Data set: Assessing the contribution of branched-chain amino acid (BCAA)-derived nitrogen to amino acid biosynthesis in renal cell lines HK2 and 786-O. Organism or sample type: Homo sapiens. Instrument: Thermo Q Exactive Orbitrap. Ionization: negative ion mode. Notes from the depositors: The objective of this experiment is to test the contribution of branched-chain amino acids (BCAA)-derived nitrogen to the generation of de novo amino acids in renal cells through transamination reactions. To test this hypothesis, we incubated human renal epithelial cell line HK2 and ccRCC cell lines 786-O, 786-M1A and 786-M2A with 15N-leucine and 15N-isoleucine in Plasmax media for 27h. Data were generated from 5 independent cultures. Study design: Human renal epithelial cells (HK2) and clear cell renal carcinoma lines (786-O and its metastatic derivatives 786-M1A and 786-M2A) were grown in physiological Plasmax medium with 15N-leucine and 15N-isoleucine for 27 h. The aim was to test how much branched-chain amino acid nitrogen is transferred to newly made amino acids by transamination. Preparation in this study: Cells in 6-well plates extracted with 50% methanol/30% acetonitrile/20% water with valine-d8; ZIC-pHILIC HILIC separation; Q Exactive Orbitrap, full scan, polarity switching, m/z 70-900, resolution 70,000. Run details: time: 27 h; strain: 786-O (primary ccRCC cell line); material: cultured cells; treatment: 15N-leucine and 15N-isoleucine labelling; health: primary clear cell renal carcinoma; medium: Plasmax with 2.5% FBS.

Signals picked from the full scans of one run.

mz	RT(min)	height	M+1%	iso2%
500.277	1.59	1.8e5	32	-
343.212	1.59	1.7e5	-	-
237.994	1.59	1.4e5	-	-
477.166	1.59	1.1e5	-	-
199.043	1.59	1.1e5	-	-
367.175	1.59	9.4e4	-	-
307.212	1.59	8.4e4	-	-
526.292	1.59	8.1e4	-	-
247.081	1.59	7.9e4	-	-
173.117	1.59	7.8e4	-	-
167.037	1.59	7.6e4	-	-
506.223	1.59	6.8e4	-	-
610.335	1.59	5.5e4	-	-
291.160	1.59	5.4e4	-	-
151.076	1.59	5.3e4	-	-
436.282	1.61	2.5e5	29	-
584.356	1.61	1.7e5	39	-
307.165	1.61	1.2e5	-	-
568.360	1.61	1.1e5	-	-
180.045	1.61	8.2e4	-	-
185.117	1.61	7.9e4	-	-
257.139	1.61	7.8e4	-	-
452.277	1.61	6.9e4	-	-
373.141	1.61	6.5e4	-	-
239.991	1.61	5.7e4	-	-
369.191	1.61	5.5e4	-	-
582.340	1.64	2.2e5	34	-
329.160	1.64	1.8e5	-	-
307.175	1.64	1.4e5	-	-
494.324	1.64	1.2e5	-	-
540.328	1.64	1.2e5	-	-
329.196	1.64	1.2e5	-	-
153.091	1.64	6.8e4	-	-
149.009	1.64	6.6e4	-	-
243.977	1.64	6.1e4	-	-
142.917	1.64	5.4e4	-	-
556.324	1.66	2.8e5	32	-
402.176	1.66	2.3e5	-	-
285.125	1.66	2.1e5	-	-
385.149	1.66	1.2e5	-	-
204.972	1.66	1.1e5	-	-
526.314	1.66	1.1e5	-	-
475.169	1.66	9.6e4	-	-
239.092	1.66	9.5e4	-	-
258.170	1.66	7.9e4	-	-
375.156	1.66	7.0e4	-	-
349.201	1.66	6.8e4	-	-
315.144	1.66	6.3e4	-	-
171.102	1.68	3.8e5	-	-
360.238	1.68	1.9e5	-	-
188.074	1.68	1.7e5	-	-
262.144	1.68	1.7e5	-	-
376.019	1.68	1.7e5	-	-
353.160	1.68	1.3e5	-	-
245.096	1.68	8.8e4	-	-
130.095	1.68	7.9e4	-	-
355.064	1.68	7.3e4	-	-
330.170	1.68	6.3e4	-	-
228.159	1.70	4.7e5	-	-
387.165	1.70	3.9e5	-	-
341.280	1.70	3.6e5	-	-
238.108	1.70	1.4e5	-	-
175.097	1.70	1.4e5	-	-
403.160	1.70	1.3e5	-	-
229.107	1.70	1.2e5	-	-
427.999	1.70	8.1e4	-	-
145.086	1.70	7.7e4	-	-
216.830	1.70	6.5e4	-	-
198.864	1.70	5.8e4	-	-
159.102	1.70	5.3e4	-	-
231.080	1.72	6.5e5	-	-
174.059	1.72	6.1e5	-	-
315.180	1.72	4.1e5	-	-
157.086	1.72	3.5e5	-	-
215.092	1.72	3.3e5	-	-
227.092	1.72	1.8e5	-	-
199.097	1.72	1.8e5	-	-
243.086	1.72	1.6e5	-	-
273.133	1.72	1.5e5	-	-
514.323	1.72	1.5e5	-	-
155.071	1.72	1.3e5	-	-
287.113	1.72	1.0e5	-	-
275.113	1.72	9.7e4	-	-
245.138	1.72	9.4e4	-	-
223.108	1.72	9.0e4	-	-
197.081	1.72	8.7e4	-	-
299.113	1.72	8.3e4	-	-
127.040	1.72	8.3e4	-	-
316.139	1.72	8.3e4	-	-
283.118	1.72	7.8e4	-	-
221.800	1.72	7.7e4	-	-
111.045	1.72	6.4e4	-	-
301.128	1.72	6.4e4	-	-
397.171	1.72	6.4e4	-	-
317.123	1.72	6.3e4	-	-
226.108	1.72	5.5e4	-	-
217.064	1.74	6.0e5	-	-
189.076	1.74	4.9e5	-	-
103.040	1.74	4.1e5	-	-
160.043	1.74	4.1e5	-	-
210.992	1.74	3.8e5	-	-
233.016	1.74	3.7e5	-	-
186.112	1.74	3.7e5	-	-
261.133	1.74	3.3e5	-	-
187.060	1.74	3.2e5	-	-
201.076	1.74	3.0e5	-	-
217.107	1.74	2.8e5	-	-
227.128	1.74	2.7e5	-	-
188.092	1.74	2.7e5	-	-
262.128	1.74	2.6e5	-	-
199.060	1.74	2.4e5	-	-
158.082	1.74	2.3e5	-	-
245.102	1.74	2.2e5	-	-
523.269	1.74	2.2e5	-	-
202.108	1.74	1.9e5	-	-
345.155	1.74	1.8e5	-	-
301.165	1.74	1.8e5	-	-
295.138	1.74	1.7e5	-	-
290.160	1.74	1.7e5	-	-
287.149	1.74	1.7e5	-	-
259.118	1.74	1.7e5	-	-
241.107	1.74	1.6e5	-	-
211.097	1.74	1.6e5	-	-
243.123	1.74	1.6e5	-	-
233.102	1.74	1.5e5	-	-
241.144	1.74	1.5e5	-	-
214.144	1.74	1.4e5	-	-
140.071	1.74	1.4e5	-	-
229.071	1.74	1.3e5	-	-
223.074	1.74	1.3e5	-	-
289.129	1.74	1.2e5	-	-
271.118	1.74	1.2e5	-	-
247.118	1.74	1.1e5	-	-
310.129	1.74	1.1e5	-	-
257.102	1.74	1.1e5	-	-
201.112	1.74	1.0e5	-	-
240.123	1.74	1.0e5	-	-
178.050	1.74	9.3e4	-	-
269.102	1.74	8.9e4	-	-
141.923	1.74	8.3e4	-	-
173.081	1.74	8.1e4	-	-
125.060	1.74	8.0e4	-	-
205.063	1.76	7.6e5	-	-
184.079	1.76	7.4e5	-	-
389.153	1.76	6.7e5	-	-
180.033	1.76	5.2e5	-	-
476.228	1.76	4.6e5	-	-
473.095	1.76	3.3e5	-	-
292.139	1.76	3.3e5	-	-
153.071	1.76	3.0e5	-	-
138.086	1.76	2.9e5	-	-
199.006	1.76	2.9e5	-	-
244.118	1.76	2.2e5	-	-
231.086	1.76	2.1e5	-	-
170.082	1.76	1.9e5	-	-
181.070	1.76	1.5e5	-	-
187.097	1.76	1.2e5	-	-
215.128	1.76	1.1e5	-	-
446.218	1.76	9.4e4	-	-
203.091	1.76	8.2e4	-	-
253.028	1.76	5.4e4	-	-
202.028	1.79	5.1e5	-	-
176.038	1.79	4.8e5	-	-
178.815	1.79	2.6e5	-	-
267.064	1.79	2.2e5	-	-
156.066	1.79	2.1e5	-	-
213.052	1.79	2.1e5	-	-
94.993	1.79	1.6e5	-	-
435.024	1.79	1.3e5	-	-
246.077	1.79	8.0e4	-	-
185.045	1.79	7.9e4	-	-
351.020	1.79	7.7e4	-	-
206.046	1.79	7.6e4	-	-
84.009	1.81	5.0e5	-	-
268.059	1.81	4.9e5	-	-
355.135	1.81	3.0e5	-	-
208.064	1.81	1.6e5	-	-
173.045	1.81	1.1e5	-	-
180.812	1.81	1.1e5	-	-
400.119	1.81	7.9e4	-	-
372.065	1.81	6.0e4	-	-
489.090	1.81	5.9e4	-	-
118.918	1.81	5.6e4	-	-
146.027	1.81	5.4e4	-	-
146.965	1.83	6.0e5	-	-
165.019	1.83	4.6e5	12	-
126.905	1.83	3.7e5	-	-
195.905	1.83	3.3e5	-	-
102.056	1.83	3.1e5	-	-
283.007	1.83	2.8e5	-	-
105.960	1.83	2.6e5	-	-
352.001	1.83	2.4e5	-	-
143.915	1.83	2.3e5	-	-
135.970	1.83	2.2e5	-	-
318.027	1.83	2.1e5	-	-
272.882	1.83	2.1e5	-	-
156.942	1.83	2.0e5	-	-
117.928	1.83	2.0e5	-	-
159.066	1.83	1.9e5	-	-
122.967	1.83	1.8e5	-	-
